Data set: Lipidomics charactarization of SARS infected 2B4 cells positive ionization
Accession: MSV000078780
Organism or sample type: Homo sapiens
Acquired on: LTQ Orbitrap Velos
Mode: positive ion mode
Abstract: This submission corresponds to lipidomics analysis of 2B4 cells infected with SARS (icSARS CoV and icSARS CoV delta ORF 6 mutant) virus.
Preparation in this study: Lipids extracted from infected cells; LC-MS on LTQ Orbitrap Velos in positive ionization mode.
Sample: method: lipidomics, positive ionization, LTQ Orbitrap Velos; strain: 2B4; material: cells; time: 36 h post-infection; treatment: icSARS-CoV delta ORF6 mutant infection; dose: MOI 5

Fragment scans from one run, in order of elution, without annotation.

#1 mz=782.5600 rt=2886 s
	723.540; 100
	641.606; 31
	627.581; 46
	599.556; 19
	184.004; 63

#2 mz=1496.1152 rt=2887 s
	1437.101; 18
	776.666; 16
	775.682; 24
	774.733; 21
	763.718; 12
	762.630; 31
	761.671; 37
	760.760; 15
	750.679; 26
	749.654; 81
	748.680; 100
	747.651; 85
	746.665; 32
	735.667; 25
	734.625; 18
	722.760; 16
	721.684; 28
	720.585; 17

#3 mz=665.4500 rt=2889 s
	610.191; 4
	609.417; 100
	608.522; 24
	553.385; 13
	552.371; 6

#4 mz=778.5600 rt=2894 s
	760.625; 42
	637.619; 37
	418.328; 5
	415.332; 17
	394.311; 50
	393.303; 100
	392.326; 78
	390.300; 63
	389.330; 24
	387.313; 29
	386.298; 33
	385.302; 19
	364.295; 28

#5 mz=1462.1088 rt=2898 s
	1403.173; 7
	927.671; 7
	901.835; 6
	772.620; 8
	758.645; 12
	746.706; 40
	744.687; 100
	742.594; 11
	732.597; 9
	720.616; 10
	718.591; 79
	716.621; 22

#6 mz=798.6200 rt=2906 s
	755.530; 22
	657.588; 6
	186.030; 4
	185.021; 19
	184.040; 100

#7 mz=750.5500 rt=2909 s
	732.551; 35
	707.513; 26
	609.556; 14
	392.290; 45
	390.262; 74
	387.289; 45
	365.255; 6
	364.244; 100
	361.263; 19
	359.238; 13
	186.018; 9
	185.016; 13
	184.007; 31

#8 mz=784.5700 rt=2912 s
	725.560; 15
	724.569; 11
	643.614; 5
	629.596; 5
	184.908; 4
	184.036; 100

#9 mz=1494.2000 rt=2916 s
	1435.167; 11
	930.824; 10
	774.744; 21
	773.646; 12
	772.669; 5
	762.633; 13
	761.664; 21
	760.637; 40
	748.653; 67
	747.658; 100
	746.651; 70
	734.674; 31
	733.649; 6
	722.747; 6
	721.683; 8
	720.628; 16

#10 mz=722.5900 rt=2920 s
	663.493; 13
	364.252; 9
	186.027; 13
	185.008; 32
	184.017; 100

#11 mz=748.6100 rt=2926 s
	385.238; 7
	364.253; 18
	186.009; 10
	185.018; 26
	184.025; 100

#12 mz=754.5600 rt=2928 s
	736.596; 31
	613.606; 28
	394.294; 57
	393.308; 100
	392.314; 63
	363.282; 17
	362.278; 26
	361.278; 15

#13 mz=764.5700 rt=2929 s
	746.591; 26
	623.532; 70
	579.628; 7
	406.297; 39
	404.360; 9
	392.262; 6
	387.275; 39
	378.254; 100
	359.222; 9
	186.006; 14
	185.006; 15
	184.008; 43

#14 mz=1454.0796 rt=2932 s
	1395.254; 12
	929.779; 5
	917.839; 6
	748.731; 18
	747.590; 15
	746.544; 20
	736.794; 7
	735.806; 6
	734.613; 85
	733.641; 14
	732.720; 5
	722.665; 5
	721.613; 20
	720.613; 100
	719.818; 6
	707.705; 6
	706.727; 12
	693.655; 5

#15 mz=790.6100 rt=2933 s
	747.521; 6
	649.565; 11
	605.578; 13
	406.288; 4
	186.004; 7
	185.030; 22
	184.037; 100

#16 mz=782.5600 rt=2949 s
	723.536; 62
	641.606; 100
	627.575; 16
	599.551; 11
	184.009; 62

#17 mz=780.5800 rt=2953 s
	762.581; 31
	639.593; 28
	611.570; 5
	420.307; 5
	419.307; 7
	418.292; 5
	394.263; 50
	393.282; 100
	392.291; 69
	389.286; 29
	388.289; 44
	387.294; 23
	183.999; 5

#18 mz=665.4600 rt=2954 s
	610.163; 5
	609.422; 100
	608.486; 23
	553.359; 13
	552.384; 6

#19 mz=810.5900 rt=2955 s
	752.594; 6
	751.558; 100
	750.622; 5
	627.554; 19
	625.536; 5
	184.009; 80

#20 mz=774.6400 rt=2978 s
	731.540; 44
	633.570; 8
	185.029; 16
	184.041; 100

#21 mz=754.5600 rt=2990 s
	736.604; 13
	613.590; 100
	394.296; 22
	393.297; 37
	392.301; 25
	363.263; 6
	362.277; 10
	361.276; 6

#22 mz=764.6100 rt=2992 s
	623.521; 10
	378.236; 6
	186.013; 12
	185.005; 28
	184.012; 100

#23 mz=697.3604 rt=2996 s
	680.263; 87
	641.578; 6
	339.975; 24
	323.275; 100
	305.249; 18

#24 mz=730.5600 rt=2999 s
	340.291; 4
	339.278; 14
	338.275; 24
	337.272; 15
	184.072; 100

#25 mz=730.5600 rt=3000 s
	712.607; 32
	589.604; 40
	394.316; 61
	393.306; 100
	392.299; 70
	391.289; 20
	390.276; 11
	365.269; 5
	340.280; 4
	339.273; 16
	338.274; 21
	337.265; 14
	184.033; 20

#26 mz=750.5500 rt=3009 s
	732.557; 35
	707.512; 22
	609.507; 15
	392.258; 48
	390.238; 72
	387.253; 46
	365.313; 6
	364.228; 100
	361.229; 18
	359.221; 13
	183.985; 8

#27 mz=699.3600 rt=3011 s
	682.386; 100
	681.417; 10
	341.953; 10
	341.059; 9
	339.952; 8
	325.302; 47
	324.324; 29
	323.281; 60
	307.371; 5
	305.350; 12

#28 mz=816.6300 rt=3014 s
	757.551; 10
	675.638; 4
	631.599; 22
	432.309; 15
	186.028; 7
	185.017; 25
	184.025; 100

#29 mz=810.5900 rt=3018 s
	751.555; 100
	627.573; 18
	184.004; 33

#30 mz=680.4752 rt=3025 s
	672.028; 7
	663.467; 32
	662.519; 51
	645.563; 7
	624.419; 100
	623.494; 6
	608.476; 4
	568.427; 4
	567.480; 4
	537.482; 5
	370.375; 11
	369.269; 14
	311.264; 74
	184.074; 7
	158.114; 4
